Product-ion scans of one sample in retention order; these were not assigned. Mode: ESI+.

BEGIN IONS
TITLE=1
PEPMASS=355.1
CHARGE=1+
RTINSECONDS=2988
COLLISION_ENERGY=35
260.9 2
267.0 100
275.1 3
285.1 11
311.1 4
313.5 2
314.2 3
327.1 3
335.1 3
336.2 9
337.0 40
338.0 4
339.1 5
354.9 4
END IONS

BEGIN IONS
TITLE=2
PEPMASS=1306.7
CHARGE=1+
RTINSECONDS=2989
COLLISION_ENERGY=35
495.2 13
718.5 12
768.5 9
873.6 17
986.7 16
1004.5 11
1015.5 15
1043.6 29
1080.7 13
1160.6 10
1270.7 12
1285.2 10
1288.2 23
1288.8 100
END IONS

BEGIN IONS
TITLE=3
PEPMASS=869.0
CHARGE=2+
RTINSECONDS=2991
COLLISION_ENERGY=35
702.5 100
703.2 61
728.6 12
729.6 7
737.7 8
738.4 21
755.0 9
833.0 8
850.4 9
851.2 54
860.2 14
910.6 11
1009.7 11
1306.6 9
END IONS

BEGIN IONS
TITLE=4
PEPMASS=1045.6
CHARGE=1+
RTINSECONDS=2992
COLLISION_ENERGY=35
497.4 11
741.5 11
758.5 16
828.5 12
983.7 13
1000.5 8
1001.6 43
1009.6 12
1010.6 9
1015.6 38
1024.8 10
1026.8 41
1027.6 100
1028.7 47
END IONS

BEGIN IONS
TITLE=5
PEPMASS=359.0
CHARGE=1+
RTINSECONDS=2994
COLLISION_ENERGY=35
211.9 11
245.1 4
269.1 5
270.0 4
313.2 5
315.2 6
317.8 6
322.9 4
330.3 5
331.2 5
339.2 6
340.9 100
342.1 11
359.0 6
END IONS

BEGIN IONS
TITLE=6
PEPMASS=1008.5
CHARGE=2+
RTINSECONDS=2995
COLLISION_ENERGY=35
758.5 26
836.8 100
845.5 32
932.4 59
942.6 22
951.1 73
951.7 44
971.6 48
990.4 31
991.5 40
1045.7 64
1084.6 28
1201.7 53
1314.8 21
END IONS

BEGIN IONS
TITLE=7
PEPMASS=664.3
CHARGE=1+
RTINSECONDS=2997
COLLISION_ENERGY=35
550.1 21
551.2 24
605.0 11
618.1 10
619.3 19
620.3 8
625.9 9
627.9 26
629.3 12
636.4 39
644.1 14
645.3 22
646.1 100
647.3 90
END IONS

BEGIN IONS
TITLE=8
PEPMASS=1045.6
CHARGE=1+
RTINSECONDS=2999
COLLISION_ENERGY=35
723.6 8
741.4 13
758.6 20
931.1 18
985.7 11
1000.7 12
1001.6 17
1009.7 14
1010.6 10
1015.3 21
1015.9 16
1026.8 33
1027.6 100
1028.7 44
END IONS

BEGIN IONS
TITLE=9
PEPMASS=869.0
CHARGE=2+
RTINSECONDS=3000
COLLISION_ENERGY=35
702.5 100
732.2 17
738.0 11
753.6 11
754.9 25
809.9 12
822.5 18
829.9 10
832.1 18
833.0 18
850.4 75
851.2 66
860.2 12
910.6 16
END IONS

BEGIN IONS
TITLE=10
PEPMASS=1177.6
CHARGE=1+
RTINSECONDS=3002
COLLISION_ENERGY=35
860.4 30
963.3 23
991.6 13
1064.0 14
1064.7 48
1078.7 23
1102.6 16
1112.6 17
1133.7 14
1149.2 24
1149.9 20
1158.9 25
1159.6 100
1160.7 67
END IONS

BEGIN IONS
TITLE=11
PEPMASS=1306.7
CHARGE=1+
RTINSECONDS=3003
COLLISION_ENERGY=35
863.8 15
871.2 15
872.4 39
992.5 24
1022.6 22
1054.3 15
1142.6 21
1148.5 19
1197.7 15
1202.8 14
1273.5 15
1279.0 17
1284.2 14
1288.6 100
END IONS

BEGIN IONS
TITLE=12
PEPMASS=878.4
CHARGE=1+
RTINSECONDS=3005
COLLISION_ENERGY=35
551.2 11
692.4 12
761.4 18
763.6 11
764.9 15
765.6 44
779.4 14
833.5 17
843.4 18
850.0 16
850.7 54
859.6 28
860.5 94
861.5 100
END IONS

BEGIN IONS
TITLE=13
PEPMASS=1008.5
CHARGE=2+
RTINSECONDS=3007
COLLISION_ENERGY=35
758.5 30
836.8 100
932.5 63
933.7 22
951.1 47
951.9 83
971.6 52
972.6 29
990.7 26
991.4 37
1045.6 56
1201.9 44
1202.8 28
1314.9 30
END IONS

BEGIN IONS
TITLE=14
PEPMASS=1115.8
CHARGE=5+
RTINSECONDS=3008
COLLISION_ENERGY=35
836.6 61
932.6 45
942.9 42
1000.8 47
1056.3 39
1095.8 39
1097.2 50
1099.1 100
1099.9 43
1103.3 47
1185.7 50
1224.7 41
1228.4 49
1446.4 42
END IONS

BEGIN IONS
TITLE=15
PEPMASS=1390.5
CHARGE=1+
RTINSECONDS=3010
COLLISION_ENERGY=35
932.5 49
933.7 29
1201.5 100
1202.6 93
1275.3 29
1296.6 33
1315.8 67
1316.8 40
1334.5 51
1343.4 43
1362.2 30
1370.7 59
1372.1 100
1373.6 40
END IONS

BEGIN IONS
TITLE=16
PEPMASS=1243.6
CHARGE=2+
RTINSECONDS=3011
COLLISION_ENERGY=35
1110.9 33
1128.7 34
1129.7 55
1149.7 34
1196.4 88
1201.0 48
1211.6 34
1221.8 46
1224.6 100
1225.5 36
1226.2 41
1416.2 44
1453.9 39
1473.9 32
END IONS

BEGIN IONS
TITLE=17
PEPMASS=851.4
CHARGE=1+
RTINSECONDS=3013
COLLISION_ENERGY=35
605.3 12
664.5 21
718.4 18
736.9 35
778.9 14
779.6 34
780.5 15
791.9 11
804.9 18
814.9 19
830.9 12
833.0 100
833.9 39
834.7 16
END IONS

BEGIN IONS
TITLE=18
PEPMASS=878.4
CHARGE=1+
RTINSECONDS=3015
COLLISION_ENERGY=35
664.4 12
761.3 19
763.4 11
764.1 12
765.3 55
779.6 12
833.3 17
834.4 9
842.8 10
843.7 10
850.6 60
859.6 25
860.4 94
861.4 100
END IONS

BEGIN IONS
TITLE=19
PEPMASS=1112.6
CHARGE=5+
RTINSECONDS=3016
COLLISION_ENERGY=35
958.8 30
959.4 36
1045.6 33
1053.2 66
1171.4 44
1172.1 32
1196.2 46
1201.5 42
1220.6 38
1225.2 100
1253.0 39
1282.1 53
1343.8 39
1438.6 30
END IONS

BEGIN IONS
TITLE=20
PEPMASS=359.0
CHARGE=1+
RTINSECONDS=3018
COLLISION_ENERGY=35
212.2 7
270.1 5
313.3 4
314.1 4
314.9 9
318.1 5
323.1 4
327.0 6
331.2 8
338.9 7
340.4 23
341.1 100
342.2 16
359.0 4
END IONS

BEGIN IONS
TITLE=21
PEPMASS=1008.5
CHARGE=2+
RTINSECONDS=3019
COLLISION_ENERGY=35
758.6 32
836.6 70
837.2 73
845.5 33
932.6 82
933.5 30
951.4 100
971.5 55
990.5 56
991.4 37
1045.7 55
1046.7 30
1084.8 31
1201.8 54
END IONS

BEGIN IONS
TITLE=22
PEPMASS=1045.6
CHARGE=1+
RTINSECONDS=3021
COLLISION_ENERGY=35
758.6 9
980.6 7
999.0 13
999.8 8
1001.5 17
1008.9 8
1010.1 14
1011.2 8
1015.7 18
1024.0 8
1025.1 9
1026.4 14
1027.6 100
1028.6 16
END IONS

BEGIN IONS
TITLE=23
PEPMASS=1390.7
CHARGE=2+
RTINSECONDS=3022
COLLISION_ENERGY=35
932.6 39
1201.5 43
1324.4 43
1332.2 43
1370.0 70
1437.7 56
1480.9 85
1518.4 61
1561.7 55
1579.7 48
1588.9 48
1594.4 100
1722.9 39
1876.2 38
END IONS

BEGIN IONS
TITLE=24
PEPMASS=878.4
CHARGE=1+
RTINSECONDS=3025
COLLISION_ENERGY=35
551.3 10
664.3 14
761.4 11
763.6 12
764.6 12
765.4 46
779.4 17
833.5 11
842.2 11
843.5 21
849.9 14
850.5 51
860.4 100
861.6 98
END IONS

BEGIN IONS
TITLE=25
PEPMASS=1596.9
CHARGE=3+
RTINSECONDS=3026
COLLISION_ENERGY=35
639.5 83
725.3 51
956.2 73
1213.6 53
1295.7 69
1360.0 86
1399.7 81
1512.6 54
1552.5 63
1553.4 94
1567.5 100
1570.4 68
1573.3 53
1683.7 55
END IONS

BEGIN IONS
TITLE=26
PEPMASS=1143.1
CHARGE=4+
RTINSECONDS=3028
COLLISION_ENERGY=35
845.9 22
951.2 21
958.9 45
1045.8 31
1084.5 22
1124.4 55
1201.6 32
1202.8 22
1212.9 28
1250.7 24
1259.1 29
1282.0 21
1437.1 48
1438.0 100
END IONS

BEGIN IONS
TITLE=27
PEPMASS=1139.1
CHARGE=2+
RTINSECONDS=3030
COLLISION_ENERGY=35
959.2 33
1003.7 22
1018.8 33
1025.4 29
1045.5 19
1120.7 100
1123.9 29
1164.2 22
1224.2 22
1281.9 20
1335.2 19
1429.2 22
1430.5 22
1438.4 23
END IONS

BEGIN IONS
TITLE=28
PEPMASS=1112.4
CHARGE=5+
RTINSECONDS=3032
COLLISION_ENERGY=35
951.4 23
959.1 46
1053.1 42
1094.5 25
1171.3 22
1196.4 40
1201.8 48
1220.3 25
1224.8 100
1251.2 37
1253.5 35
1343.6 32
1437.6 27
1438.5 21
END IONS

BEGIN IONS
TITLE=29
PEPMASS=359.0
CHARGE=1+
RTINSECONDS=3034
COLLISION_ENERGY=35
212.1 7
268.0 3
269.9 6
313.1 4
314.3 4
315.1 7
317.9 7
323.1 4
326.8 5
339.0 5
340.9 100
342.1 9
343.1 3
358.9 5
END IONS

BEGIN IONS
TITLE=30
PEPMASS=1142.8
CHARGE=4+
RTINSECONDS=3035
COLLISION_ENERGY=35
758.7 40
951.2 38
1045.6 36
1115.6 35
1124.6 64
1130.2 48
1169.4 32
1202.6 32
1213.6 45
1251.5 31
1259.5 52
1289.0 48
1338.4 33
1437.5 100
END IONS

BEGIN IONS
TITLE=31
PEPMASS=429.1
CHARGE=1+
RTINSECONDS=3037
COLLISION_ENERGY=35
315.2 6
335.1 12
341.1 80
358.5 13
368.6 6
373.0 7
385.0 15
387.9 9
393.0 17
394.0 6
409.1 9
410.3 31
411.1 100
412.0 8
END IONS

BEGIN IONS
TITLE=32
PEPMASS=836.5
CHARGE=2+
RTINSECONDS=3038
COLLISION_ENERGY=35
627.6 22
699.9 18
721.8 43
772.5 19
776.9 33
790.0 20
800.0 47
801.4 21
815.8 23
817.0 25
818.0 100
818.6 52
932.4 23
1045.5 23
END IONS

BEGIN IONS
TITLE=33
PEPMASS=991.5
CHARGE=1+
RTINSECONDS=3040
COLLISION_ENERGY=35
843.3 14
860.4 20
862.7 13
876.7 17
878.6 68
944.8 27
946.6 22
960.8 12
963.0 15
963.7 50
970.6 15
972.8 58
973.7 100
974.6 81
END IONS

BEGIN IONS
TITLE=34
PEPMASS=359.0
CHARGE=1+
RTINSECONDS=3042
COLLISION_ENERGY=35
212.3 5
265.1 5
269.1 5
270.1 5
315.1 16
317.3 7
318.0 7
327.0 7
331.1 8
339.1 7
340.3 25
341.1 100
341.9 10
359.0 9
END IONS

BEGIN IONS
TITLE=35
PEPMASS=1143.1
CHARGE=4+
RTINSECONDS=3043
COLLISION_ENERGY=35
932.6 29
937.9 52
998.7 32
1006.2 27
1071.2 44
1097.0 33
1111.1 46
1124.4 100
1127.4 45
1201.4 73
1213.5 31
1338.1 32
1437.6 54
1439.3 41
END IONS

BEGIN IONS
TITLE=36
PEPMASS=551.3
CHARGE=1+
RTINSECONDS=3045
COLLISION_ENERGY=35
252.2 12
437.1 27
438.2 13
457.0 18
492.0 15
504.9 13
506.1 24
515.0 20
516.3 19
523.3 33
531.1 20
532.7 89
533.3 88
534.2 100
END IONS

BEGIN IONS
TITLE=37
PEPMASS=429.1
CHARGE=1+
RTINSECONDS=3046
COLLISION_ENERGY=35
334.9 17
341.1 100
359.0 7
374.9 8
384.4 8
385.1 9
388.0 10
392.9 11
401.2 8
409.1 17
410.4 51
411.1 98
412.2 12
428.7 13
END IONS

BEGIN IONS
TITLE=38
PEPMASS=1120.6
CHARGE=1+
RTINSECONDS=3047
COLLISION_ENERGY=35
906.2 19
989.4 18
991.6 13
1007.5 54
1021.6 17
1060.6 21
1074.8 13
1085.4 16
1092.5 15
1097.8 21
1099.8 13
1101.6 15
1102.4 100
1103.5 70
END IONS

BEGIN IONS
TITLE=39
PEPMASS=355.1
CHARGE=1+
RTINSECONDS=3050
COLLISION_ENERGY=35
261.0 4
267.0 100
284.2 3
285.0 13
295.1 2
311.0 3
313.8 4
326.5 3
335.0 4
336.4 10
337.0 28
338.0 4
339.2 6
354.8 4
END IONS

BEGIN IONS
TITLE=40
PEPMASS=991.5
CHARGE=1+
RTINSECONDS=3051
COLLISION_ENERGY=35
664.6 17
777.3 21
854.6 20
876.5 22
877.6 17
878.6 92
892.4 29
946.6 22
955.8 16
962.9 19
963.7 64
972.9 97
973.6 100
974.6 93
END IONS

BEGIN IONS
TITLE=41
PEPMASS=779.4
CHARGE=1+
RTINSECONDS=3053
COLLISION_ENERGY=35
437.3 20
480.3 23
551.4 29
647.4 17
664.6 41
666.4 38
719.6 18
734.4 24
743.0 19
744.3 30
751.4 40
760.6 44
761.5 87
762.5 100
END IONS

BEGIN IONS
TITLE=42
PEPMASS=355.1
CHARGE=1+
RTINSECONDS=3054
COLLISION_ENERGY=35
266.9 100
284.4 3
285.1 11
295.1 2
311.0 6
319.0 3
326.3 2
327.2 3
335.1 4
336.5 13
337.1 29
337.9 2
339.1 5
354.8 3
END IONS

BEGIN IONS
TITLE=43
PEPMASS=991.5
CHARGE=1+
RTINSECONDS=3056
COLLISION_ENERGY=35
764.4 18
805.5 18
860.6 20
876.8 43
878.0 35
878.7 40
892.3 17
946.6 37
955.2 26
956.5 14
963.5 63
972.7 40
973.5 100
974.7 65
END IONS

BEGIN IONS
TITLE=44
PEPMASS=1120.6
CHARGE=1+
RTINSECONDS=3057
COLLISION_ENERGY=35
680.2 23
860.3 19
861.4 25
989.4 18
1006.0 19
1007.4 66
1074.0 23
1076.5 16
1085.3 23
1091.9 21
1092.8 25
1101.8 44
1102.7 100
1103.7 50
END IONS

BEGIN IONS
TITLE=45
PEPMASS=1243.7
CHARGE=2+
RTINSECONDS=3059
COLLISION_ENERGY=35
928.7 28
1112.3 33
1120.2 29
1158.1 55
1197.2 82
1215.2 30
1220.6 77
1221.5 32
1224.6 51
1225.7 100
1343.5 31
1397.7 30
1433.3 39
1438.1 34
END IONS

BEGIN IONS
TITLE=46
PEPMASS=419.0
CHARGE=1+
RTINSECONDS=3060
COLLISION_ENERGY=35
324.9 17
330.0 8
347.1 8
372.8 7
374.1 9
375.0 13
377.8 11
383.0 18
391.3 6
399.0 9
400.4 62
401.1 100
403.1 12
418.8 11
END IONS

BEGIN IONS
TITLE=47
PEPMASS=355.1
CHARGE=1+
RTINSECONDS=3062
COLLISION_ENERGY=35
267.0 100
284.9 14
291.1 2
309.1 3
311.0 3
314.1 3
318.9 2
326.6 2
327.3 3
335.2 3
336.3 9
337.1 30
338.1 3
339.2 3
END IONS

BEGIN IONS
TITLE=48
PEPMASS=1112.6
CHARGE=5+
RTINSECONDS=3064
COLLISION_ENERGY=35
932.4 31
959.0 56
1053.1 83
1171.8 58
1196.3 49
1201.6 37
1202.4 31
1220.4 35
1224.5 29
1225.4 100
1253.3 29
1282.2 32
1343.6 46
1438.2 45
END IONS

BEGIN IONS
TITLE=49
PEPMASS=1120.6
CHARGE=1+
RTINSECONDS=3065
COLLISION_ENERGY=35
751.4 14
878.4 14
890.3 16
959.4 13
973.4 20
1005.6 20
1007.2 57
1074.7 32
1075.8 14
1083.7 26
1092.7 35
1101.9 44
1102.6 100
1103.6 51
END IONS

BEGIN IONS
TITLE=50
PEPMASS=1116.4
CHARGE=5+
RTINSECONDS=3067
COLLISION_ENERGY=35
1008.0 22
1056.5 37
1095.4 25
1097.7 72
1098.6 27
1099.7 100
1103.4 97
1200.1 28
1213.4 26
1229.1 60
1269.4 26
1297.0 26
1308.7 22
1446.7 22
END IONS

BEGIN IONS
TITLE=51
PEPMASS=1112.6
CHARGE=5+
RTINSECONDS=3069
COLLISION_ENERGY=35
958.8 40
1046.0 35
1053.0 71
1053.9 37
1094.6 55
1171.5 94
1196.5 42
1201.8 42
1224.8 100
1225.6 37
1337.8 35
1343.7 65
1437.8 49
1438.7 37
END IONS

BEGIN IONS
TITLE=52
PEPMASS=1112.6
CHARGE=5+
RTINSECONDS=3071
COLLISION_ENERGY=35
836.8 42
959.1 58
1094.3 35
1171.2 50
1172.3 65
1196.0 94
1201.4 56
1202.7 38
1224.5 59
1225.2 100
1253.0 49
1281.5 57
1282.1 56
1437.3 51
END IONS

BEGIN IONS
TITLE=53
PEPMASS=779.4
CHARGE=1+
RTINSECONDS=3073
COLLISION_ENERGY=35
480.2 23
551.3 33
664.4 40
665.3 15
666.3 43
719.8 15
733.2 15
734.8 16
742.9 14
751.4 28
758.8 18
760.7 63
761.4 90
762.4 100
END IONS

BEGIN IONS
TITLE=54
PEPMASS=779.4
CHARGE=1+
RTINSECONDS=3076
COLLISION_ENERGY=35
480.2 18
551.5 20
647.1 17
664.4 49
665.1 28
666.3 33
719.9 15
743.3 20
744.3 21
751.3 36
758.7 14
760.4 22
761.2 100
762.4 67
END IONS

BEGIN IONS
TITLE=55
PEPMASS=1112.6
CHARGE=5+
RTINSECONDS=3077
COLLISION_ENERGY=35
959.0 69
1053.1 48
1053.9 35
1092.1 33
1171.3 39
1172.0 46
1196.4 34
1201.7 47
1220.8 34
1224.9 100
1225.6 36
1281.8 44
1335.2 33
1343.9 52
END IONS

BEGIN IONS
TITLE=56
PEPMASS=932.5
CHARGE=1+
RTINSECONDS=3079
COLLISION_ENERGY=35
741.6 15
796.8 14
818.0 39
868.6 20
872.4 18
885.7 15
888.5 14
895.8 26
897.0 15
900.5 16
911.9 15
914.1 100
915.0 39
915.7 33
END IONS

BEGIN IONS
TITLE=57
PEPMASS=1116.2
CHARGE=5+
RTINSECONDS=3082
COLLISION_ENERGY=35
964.7 40
1001.1 41
1056.5 34
1095.7 42
1097.2 39
1098.4 68
1099.2 95
1102.5 46
1103.5 100
1175.6 47
1213.9 37
1229.0 55
1248.0 35
1257.0 54
END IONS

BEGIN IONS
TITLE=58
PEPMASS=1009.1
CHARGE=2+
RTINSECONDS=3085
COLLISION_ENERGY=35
836.9 74
895.0 34
932.6 43
950.9 67
951.9 49
964.4 22
971.3 56
973.3 25
988.1 26
990.6 100
991.7 57
1045.7 56
1084.6 29
1201.8 43
END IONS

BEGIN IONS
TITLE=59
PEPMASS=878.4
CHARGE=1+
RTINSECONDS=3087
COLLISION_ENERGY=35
551.2 9
745.9 9
761.3 10
763.6 12
764.2 10
765.3 40
779.5 9
831.9 15
833.4 19
842.5 7
843.6 13
850.5 44
860.2 100
861.3 75
END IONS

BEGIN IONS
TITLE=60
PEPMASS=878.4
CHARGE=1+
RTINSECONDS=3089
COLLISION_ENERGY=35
664.4 11
761.4 12
762.9 12
764.0 15
765.4 37
818.6 9
832.3 11
833.5 15
842.1 9
843.3 20
850.6 46
859.2 9
860.4 100
861.4 100
END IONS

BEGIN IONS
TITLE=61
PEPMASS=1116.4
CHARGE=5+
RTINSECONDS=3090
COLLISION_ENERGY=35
1042.9 26
1056.8 41
1094.5 41
1098.0 37
1098.8 35
1099.5 52
1100.6 40
1103.4 100
1159.7 24
1189.0 26
1200.3 51
1256.6 29
1270.7 31
1413.7 25
END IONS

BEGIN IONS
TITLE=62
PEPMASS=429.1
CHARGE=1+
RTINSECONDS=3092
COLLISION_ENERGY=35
335.1 11
340.9 100
358.3 9
369.8 6
374.9 5
384.5 7
385.1 12
387.6 9
388.3 5
392.9 18
409.1 7
410.3 31
411.1 73
412.1 7
END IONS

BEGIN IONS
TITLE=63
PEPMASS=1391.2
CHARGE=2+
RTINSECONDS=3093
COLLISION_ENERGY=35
1202.0 93
1316.0 46
1319.5 52
1335.7 53
1429.1 45
1438.0 46
1480.6 100
1505.8 59
1524.3 69
1580.2 45
1582.6 53
1594.0 56
1632.6 71
1700.3 70
END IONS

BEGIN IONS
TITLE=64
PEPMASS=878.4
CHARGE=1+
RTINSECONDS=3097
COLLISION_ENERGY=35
551.3 9
747.3 8
761.4 12
763.4 13
764.3 15
765.4 54
833.3 19
834.4 11
841.9 19
843.2 20
850.5 54
859.6 28
860.5 100
861.6 80
END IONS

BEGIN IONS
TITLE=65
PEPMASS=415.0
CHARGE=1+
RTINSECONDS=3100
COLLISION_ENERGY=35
320.9 18
327.0 100
344.7 13
355.7 6
370.9 9
373.9 8
378.3 8
379.2 6
387.2 9
395.0 12
396.2 33
397.0 88
398.9 7
414.8 10
END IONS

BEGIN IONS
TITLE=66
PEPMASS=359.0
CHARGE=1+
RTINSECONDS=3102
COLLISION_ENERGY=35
269.2 5
270.2 5
271.2 5
315.1 9
317.2 4
318.0 7
323.1 4
328.1 4
331.3 5
339.2 5
340.3 22
341.0 100
342.0 5
358.9 5
END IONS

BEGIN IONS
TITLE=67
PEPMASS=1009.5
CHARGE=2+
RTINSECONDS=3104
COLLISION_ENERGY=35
836.7 90
837.6 37
932.4 58
949.6 24
951.0 45
951.8 89
971.6 69
972.8 42
991.0 100
991.7 27
1045.6 38
1046.7 34
1201.9 30
1203.0 27
END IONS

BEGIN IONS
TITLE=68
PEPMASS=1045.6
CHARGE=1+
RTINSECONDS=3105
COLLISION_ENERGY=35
758.6 20
845.5 13
930.9 25
972.1 14
974.3 13
985.8 13
1001.3 13
1002.0 27
1002.9 13
1009.2 12
1015.6 26
1026.6 39
1027.5 100
1028.5 28
END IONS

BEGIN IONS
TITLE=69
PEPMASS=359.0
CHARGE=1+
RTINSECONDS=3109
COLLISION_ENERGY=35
212.1 4
264.9 4
270.1 5
271.0 3
300.8 3
315.1 6
317.9 6
323.0 3
326.9 3
331.1 4
339.0 5
340.9 100
342.1 6
358.7 9
END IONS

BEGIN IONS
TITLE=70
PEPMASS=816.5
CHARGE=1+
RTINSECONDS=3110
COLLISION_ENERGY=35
389.4 17
410.2 31
428.1 56
541.1 30
589.4 22
702.1 33
756.3 19
757.1 30
769.8 15
780.1 25
780.9 15
795.9 28
797.9 100
798.7 82
END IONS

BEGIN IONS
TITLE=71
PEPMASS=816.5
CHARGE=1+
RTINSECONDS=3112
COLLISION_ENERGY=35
389.4 14
410.1 73
427.6 21
428.2 56
541.0 35
589.5 40
701.8 48
702.8 15
723.0 22
756.8 39
770.2 16
780.1 51
797.8 100
798.6 90
END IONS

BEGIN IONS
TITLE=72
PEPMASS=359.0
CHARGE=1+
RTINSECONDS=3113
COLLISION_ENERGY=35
212.1 5
265.0 3
269.1 3
270.0 4
270.9 3
315.1 5
316.2 3
318.0 6
327.0 4
331.1 5
339.1 8
341.0 100
342.1 7
358.8 7
END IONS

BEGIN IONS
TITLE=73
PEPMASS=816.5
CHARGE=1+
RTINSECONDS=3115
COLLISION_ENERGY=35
410.3 24
428.1 26
541.1 17
589.5 20
701.1 11
701.9 35
756.5 11
757.1 21
769.6 18
772.1 14
780.1 22
796.8 25
797.9 100
798.7 40
END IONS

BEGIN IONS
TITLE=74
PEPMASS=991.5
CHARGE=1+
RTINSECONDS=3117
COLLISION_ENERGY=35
692.4 13
777.5 18
862.8 18
876.9 42
877.9 50
878.7 41
892.6 19
944.5 15
955.1 42
956.7 19
963.5 69
972.5 53
973.4 100
974.6 89
END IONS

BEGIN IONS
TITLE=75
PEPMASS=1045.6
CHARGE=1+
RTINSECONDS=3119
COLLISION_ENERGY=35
758.4 16
909.2 13
930.9 31
980.7 19
985.9 19
987.1 17
1001.7 30
1008.9 33
1009.7 20
1012.5 14
1015.7 28
1026.8 57
1027.5 100
1028.6 28
END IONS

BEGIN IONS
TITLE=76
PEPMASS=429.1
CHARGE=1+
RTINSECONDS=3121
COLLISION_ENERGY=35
301.0 7
334.9 9
341.0 100
357.5 7
358.6 7
374.9 8
385.1 7
387.2 9
393.0 13
401.2 11
408.9 11
410.3 44
411.0 72
411.9 12
END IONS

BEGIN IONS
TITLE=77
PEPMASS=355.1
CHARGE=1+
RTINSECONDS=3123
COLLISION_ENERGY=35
261.0 2
267.1 100
284.9 15
291.2 2
296.4 3
309.2 3
311.0 5
314.0 6
319.0 3
327.0 4
336.3 7
337.1 31
337.9 2
339.0 4
END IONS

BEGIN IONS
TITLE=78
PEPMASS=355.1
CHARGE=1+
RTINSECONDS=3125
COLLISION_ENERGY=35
261.0 2
267.0 100
284.8 16
293.3 3
308.9 3
311.2 4
314.1 3
319.0 3
327.1 4
335.0 4
336.3 8
337.0 30
339.2 5
355.2 4
END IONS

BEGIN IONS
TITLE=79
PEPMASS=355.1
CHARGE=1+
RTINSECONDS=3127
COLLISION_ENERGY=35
266.9 100
269.0 2
284.5 5
285.2 7
308.8 2
310.9 5
313.9 4
319.3 3
327.1 2
335.1 4
336.4 12
337.1 25
338.0 3
339.1 3
END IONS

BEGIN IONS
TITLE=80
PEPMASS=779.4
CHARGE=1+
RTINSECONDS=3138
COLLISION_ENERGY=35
551.4 18
647.2 12
664.3 21
665.0 31
666.4 16
720.0 28
735.1 12
742.9 17
744.3 13
751.3 16
759.0 19
760.3 21
761.2 100
762.4 44
END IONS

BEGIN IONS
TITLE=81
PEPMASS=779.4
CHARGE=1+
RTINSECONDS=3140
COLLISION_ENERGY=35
551.4 22
643.2 11
647.4 12
664.2 25
664.9 24
666.2 27
734.4 13
742.6 17
743.3 14
751.4 17
758.8 15
760.5 20
761.3 100
762.5 38
END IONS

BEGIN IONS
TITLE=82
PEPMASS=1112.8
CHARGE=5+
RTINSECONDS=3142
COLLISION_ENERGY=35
959.4 64
1045.6 37
1053.2 42
1094.6 71
1097.4 52
1171.7 79
1196.6 48
1201.7 49
1224.7 100
1225.5 74
1281.9 60
1343.6 82
1438.3 48
1480.7 45
END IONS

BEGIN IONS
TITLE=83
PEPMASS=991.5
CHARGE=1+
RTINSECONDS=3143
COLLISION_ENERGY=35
854.7 19
862.4 13
876.8 24
878.0 17
878.6 36
932.0 18
946.6 30
955.3 32
956.6 18
963.0 14
963.7 42
973.0 100
974.1 70
974.9 24
END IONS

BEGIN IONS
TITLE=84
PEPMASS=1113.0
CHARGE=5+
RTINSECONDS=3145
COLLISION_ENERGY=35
951.2 60
959.3 56
1043.7 72
1045.4 65
1050.1 50
1094.9 56
1196.2 73
1201.8 66
1213.3 66
1220.8 60
1253.0 100
1282.0 63
1380.6 50
1437.7 53
END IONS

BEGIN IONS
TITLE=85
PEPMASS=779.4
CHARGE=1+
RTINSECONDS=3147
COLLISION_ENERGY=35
551.4 15
642.9 12
664.5 31
665.1 22
666.4 19
719.6 12
734.4 18
735.6 12
742.9 18
744.3 12
751.3 22
758.6 24
761.1 100
762.4 59
END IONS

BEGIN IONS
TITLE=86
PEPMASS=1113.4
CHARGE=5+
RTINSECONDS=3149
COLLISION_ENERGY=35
959.0 55
960.0 39
1053.4 25
1095.5 25
1171.7 36
1201.7 45
1202.7 24
1225.1 100
1253.2 50
1266.1 28
1277.4 35
1334.8 29
1437.6 34
1439.3 26
END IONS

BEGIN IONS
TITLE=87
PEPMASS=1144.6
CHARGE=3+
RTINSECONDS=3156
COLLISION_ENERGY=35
1008.1 36
1030.0 51
1036.2 37
1061.8 41
1084.5 41
1101.6 55
1104.6 49
1123.4 50
1124.0 50
1126.0 72
1126.8 43
1129.3 100
1266.0 36
1590.7 42
END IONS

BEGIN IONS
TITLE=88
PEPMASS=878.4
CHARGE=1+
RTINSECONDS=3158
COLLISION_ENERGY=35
551.2 24
692.4 18
747.7 19
761.4 24
763.7 47
764.8 27
765.5 54
831.6 17
833.7 27
841.8 26
850.5 78
859.9 88
860.7 95
861.7 100
END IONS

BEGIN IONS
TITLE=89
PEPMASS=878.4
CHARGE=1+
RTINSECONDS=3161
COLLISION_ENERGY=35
650.5 15
764.0 17
765.3 62
779.6 15
818.9 21
831.6 16
833.6 25
834.5 13
843.5 16
850.3 91
859.2 19
859.8 51
860.5 83
861.5 100
END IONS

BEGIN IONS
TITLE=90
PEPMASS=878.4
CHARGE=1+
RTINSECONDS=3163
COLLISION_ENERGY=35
591.2 13
664.2 14
763.8 32
764.8 13
765.6 53
779.5 15
833.6 25
842.2 21
843.4 22
850.5 63
858.0 16
859.8 70
860.5 100
861.5 77
END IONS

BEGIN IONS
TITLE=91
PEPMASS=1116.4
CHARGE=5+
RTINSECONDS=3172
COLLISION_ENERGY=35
836.7 25
964.5 21
1056.1 26
1079.8 20
1087.5 17
1092.5 22
1097.6 40
1098.6 18
1099.7 68
1103.4 100
1199.8 17
1213.7 21
1294.5 19
1414.3 18
END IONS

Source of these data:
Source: Homo sapiens
MS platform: Thermo LTQ XL
Preparation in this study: Sweat pooled, frozen, lyophilized; SDS-PAGE in 2 gels (175 ug peptides or 2 ug protein), slices excised, in-gel digested, reversed-phase nanoLC-MS/MS (Easy-Spray PepMap) on LTQ XL.
Run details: treatment: exercise on treadmill; fraction: gel slice 10; method: gel loaded with 175ug_Peptide; material: sweat
Project: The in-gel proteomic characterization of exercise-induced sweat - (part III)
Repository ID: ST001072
